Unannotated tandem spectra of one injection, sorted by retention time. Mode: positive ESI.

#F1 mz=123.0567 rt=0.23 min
80.053:60  80.097:2  81.052:8  95.058:7  96.044:12  97.008:6  105.047:7  123.057:100

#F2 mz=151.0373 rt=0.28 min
82.016:21  86.994:53  87.994:19  88.078:7  96.990:8  100.025:51  105.005:100  106.005:10  110.014:13  118.036:11  119.018:4  123.015:60  128.021:21  129.020:7  132.105:8  146.034:15

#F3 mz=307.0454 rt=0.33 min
81.047:15  84.045:41  86.013:24  95.051:30  110.074:30  113.001:18  122.072:26  123.045:29  133.015:19  140.059:16  158.032:17  166.009:37  170.064:26  174.037:43  182.002:17  183.001:22  183.054:16  184.016:100  186.008:37  188.068:23  190.979:16  191.074:18  199.992:17  200.020:18  202.026:44  209.009:18  214.968:47  218.004:27  226.008:17  229.046:27  238.134:16  238.993:18  242.966:28  248.968:17  291.012:16  301.032:17

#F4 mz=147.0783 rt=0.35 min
84.046:100  84.083:30  84.963:1  85.031:1  87.049:1  101.074:1  102.058:4  112.115:2  118.037:1  123.015:1  125.013:2  130.052:10  131.056:2  134.044:1

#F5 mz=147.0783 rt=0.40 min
82.014:2  84.047:100  84.083:40  85.032:2  85.047:5  85.084:2  87.997:1  101.076:1  102.056:4  102.972:1  103.051:2  105.006:2  106.004:2  111.066:2  112.114:5  113.105:2  118.922:2  119.922:2  128.956:2  129.140:6  130.053:20  130.091:2  137.041:4  145.040:2

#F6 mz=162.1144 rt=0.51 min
75.046:9  84.962:13  85.029:13  88.992:5  102.100:15  103.054:5  108.958:10  110.074:9  116.029:6  136.957:14  162.112:100

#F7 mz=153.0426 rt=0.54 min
81.014:11  82.043:24  83.049:7  87.994:9  90.949:8  97.010:10  100.026:7  107.048:5  107.950:18  108.959:10  110.037:100  112.029:12  130.021:11  133.927:7  135.030:6  136.014:8  147.116:8  153.043:71

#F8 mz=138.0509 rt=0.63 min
81.072:6  82.042:25  83.048:8  92.026:9  93.010:8  93.029:5  94.041:29  109.048:7  110.036:100  111.043:12  119.037:54  128.940:7  138.052:43

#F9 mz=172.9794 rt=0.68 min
82.055:11  84.961:100  85.078:10  85.970:12  86.977:8  90.949:14  91.988:10  98.013:16  100.031:21  102.973:35  105.034:10  107.951:8  120.985:27  125.965:19  128.951:8  136.935:9  136.953:18  138.042:17  148.978:7  162.013:8

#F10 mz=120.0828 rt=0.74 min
77.042:13  86.946:6  91.054:27  93.074:28  95.052:32  103.057:100  104.054:3  105.046:30  120.081:97

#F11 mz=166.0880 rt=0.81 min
79.056:6  84.962:13  91.055:4  93.072:9  95.052:5  102.971:1  103.056:33  104.059:2  105.047:6  107.048:2  118.063:1  120.083:100  121.085:7

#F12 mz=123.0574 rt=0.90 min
79.035:5  80.052:56  82.990:8  96.045:30  102.970:5  106.028:6  119.063:5  123.057:100

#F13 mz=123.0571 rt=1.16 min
80.052:96  96.047:24  97.008:12  123.057:100

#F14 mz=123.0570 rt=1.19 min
78.038:25  79.038:6  79.056:6  80.051:80  96.048:11  106.029:5  111.030:6  123.057:100

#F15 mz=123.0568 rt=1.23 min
78.035:7  79.001:14  80.051:88  96.044:30  123.057:100

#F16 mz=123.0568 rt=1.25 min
80.051:48  96.045:25  105.934:3  123.057:100

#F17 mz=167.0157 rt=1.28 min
79.055:4  84.962:100  91.056:19  102.971:46  103.056:59  106.047:6  109.079:8  117.051:5  119.091:7  120.082:98  121.085:5  127.906:2  138.990:3

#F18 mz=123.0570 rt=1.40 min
80.051:64  96.045:12  106.032:5  123.057:100

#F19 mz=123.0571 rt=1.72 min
80.050:28  80.995:6  96.045:25  118.922:2  123.057:100

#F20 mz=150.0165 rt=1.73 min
84.962:100  90.949:12  90.980:11  91.059:11  96.991:12  97.011:17  99.007:11  104.007:5  105.005:16  108.087:18  108.962:7  109.066:13  110.030:18  118.037:12  118.992:12  122.018:14  132.004:21  134.049:10

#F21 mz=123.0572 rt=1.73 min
78.037:29  80.052:43  96.053:13  105.047:7  123.057:100

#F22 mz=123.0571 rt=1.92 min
78.034:5  80.052:73  96.050:18  123.058:100

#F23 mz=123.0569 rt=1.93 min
78.998:4  80.050:65  96.047:14  123.057:100

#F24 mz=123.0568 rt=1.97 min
78.037:12  80.051:48  81.055:6  96.045:3  105.045:4  123.057:100

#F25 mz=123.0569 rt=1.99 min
78.035:7  80.050:100  96.047:32  106.027:11  123.057:78

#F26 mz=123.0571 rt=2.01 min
78.031:5  80.052:100  95.063:5  96.047:17  123.058:62

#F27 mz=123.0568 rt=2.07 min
80.051:63  96.046:10  123.056:100

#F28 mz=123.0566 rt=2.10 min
78.033:12  80.052:80  81.360:3  123.057:100

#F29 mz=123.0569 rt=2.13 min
77.039:3  78.036:19  80.052:100  81.053:4  96.042:6  97.048:6  104.998:7  123.058:78

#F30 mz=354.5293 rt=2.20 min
82.052:5  82.065:11  84.046:18  84.082:100  86.062:15  86.099:29  110.072:7  112.088:5  113.073:5  115.085:4  120.082:7  127.086:5  129.105:29  130.053:6  136.078:8  139.087:11  140.082:4  152.067:6  157.106:4  159.080:7  184.078:3  184.111:4  185.133:6  186.127:5  197.102:7  197.136:4  198.114:3  211.115:4  221.141:4  226.115:5  227.116:4  236.110:4  237.104:4  243.148:5  268.144:4  289.693:4

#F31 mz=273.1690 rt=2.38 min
77.912:11  81.072:15  82.074:10  83.051:16  85.047:18  86.097:12  91.055:10  92.059:9  93.069:11  95.052:18  99.047:10  105.070:21  106.067:14  107.086:10  109.075:28  110.076:16  112.090:11  119.085:11  121.068:10  121.107:9  131.018:11  133.101:11  135.119:14  137.098:16  138.971:12  139.075:19  147.084:18  153.983:10  154.079:12  159.114:11  176.110:10  180.062:10  213.113:10  226.091:10  240.039:10  273.169:100

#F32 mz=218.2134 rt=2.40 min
77.044:5  79.056:13  82.055:8  83.050:7  88.075:16  90.053:9  97.062:6  100.067:6  101.062:5  102.093:17  105.072:12  106.087:4  107.090:6  109.101:4  118.069:8  121.100:7  125.026:6  129.071:11  129.106:10  130.076:6  132.073:4  133.100:8  146.099:5  159.117:5  160.117:15  166.985:9  171.120:4  174.087:6  175.134:7  181.091:5  188.145:12  198.998:7  218.215:100

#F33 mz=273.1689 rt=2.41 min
77.006:14  79.055:14  80.053:18  81.074:42  83.087:23  84.077:22  85.068:22  87.067:14  91.055:21  98.109:22  105.069:24  106.081:15  107.051:15  109.069:16  110.066:21  111.045:14  111.084:31  113.033:19  113.058:13  121.063:15  123.026:14  123.082:25  123.121:21  138.055:16  145.969:17  147.060:16  147.128:23  151.074:15  156.098:20  176.152:14  188.983:17  201.088:19  209.079:20  212.080:17  271.155:29  273.170:100

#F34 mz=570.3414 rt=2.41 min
79.055:3  84.045:3  84.083:5  86.061:3  86.099:52  87.103:4  91.058:3  95.051:2  97.069:2  98.987:5  104.108:28  105.115:3  110.073:7  120.082:5  121.101:2  125.002:35  127.086:2  135.077:2  157.067:2  161.066:2  167.070:2  175.118:2  184.075:100  185.080:6  206.154:3  309.155:2  323.152:2  412.213:2  452.242:3  534.325:2  552.326:3  553.342:2  567.276:2  567.339:5  568.330:2  570.343:15

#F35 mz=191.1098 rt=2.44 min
79.044:18  79.058:69  81.031:43  81.071:26  85.047:31  91.056:100  93.072:32  103.057:39  106.072:39  121.089:44  126.969:28  134.062:62  147.103:34  149.060:33  149.076:37  151.115:37  169.035:38  169.067:34

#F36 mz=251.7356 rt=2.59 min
80.062:30  81.071:65  85.032:42  85.052:20  91.060:42  94.070:16  95.053:54  97.070:30  100.117:17  103.066:15  107.088:15  113.062:19  118.075:16  119.090:20  120.053:20  121.105:26  123.115:14  124.057:20  136.079:21  139.075:27  143.088:24  148.091:20  153.089:45  163.145:17  165.107:20  189.124:15  190.099:23  205.126:42  209.152:100  223.098:14  232.121:18  233.156:20  235.169:20  236.072:17  250.177:36  251.736:20

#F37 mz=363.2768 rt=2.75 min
75.035:5  79.020:6  79.056:22  81.072:21  82.073:5  83.050:8  84.083:12  91.057:27  93.072:6  95.091:4  97.031:4  105.073:9  106.045:5  107.027:5  107.053:5  109.101:4  117.072:10  119.007:5  119.084:8  121.016:12  123.083:6  129.065:9  132.093:5  133.057:5  137.012:16  153.007:13  153.054:5  155.022:35  155.091:9  157.000:17  158.029:4  159.076:6  164.124:5  171.015:100  172.018:12  173.005:5

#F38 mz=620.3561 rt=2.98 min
79.055:1  81.072:7  86.098:41  87.101:3  91.055:2  93.072:2  95.052:2  95.087:3  98.986:6  104.109:3  105.072:2  109.102:1  119.089:2  120.093:2  125.002:39  127.007:2  135.118:1  143.012:3  155.005:2  184.075:100  185.076:4  186.075:1  235.046:1  303.144:1  361.275:3  362.273:1  478.335:1  611.316:1

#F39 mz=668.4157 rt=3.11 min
86.098:26  87.101:1  98.986:2  104.109:2  125.002:25  143.013:1  184.075:100  185.079:6  618.380:2  619.382:2  668.415:2

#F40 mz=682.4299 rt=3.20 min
86.099:31  95.049:1  98.987:1  104.108:3  125.002:23  143.015:1  184.075:100  185.080:9  186.077:2  646.401:2  682.431:2

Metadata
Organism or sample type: Mus musculus
Acquired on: maXis
Material: heart tissue
Health: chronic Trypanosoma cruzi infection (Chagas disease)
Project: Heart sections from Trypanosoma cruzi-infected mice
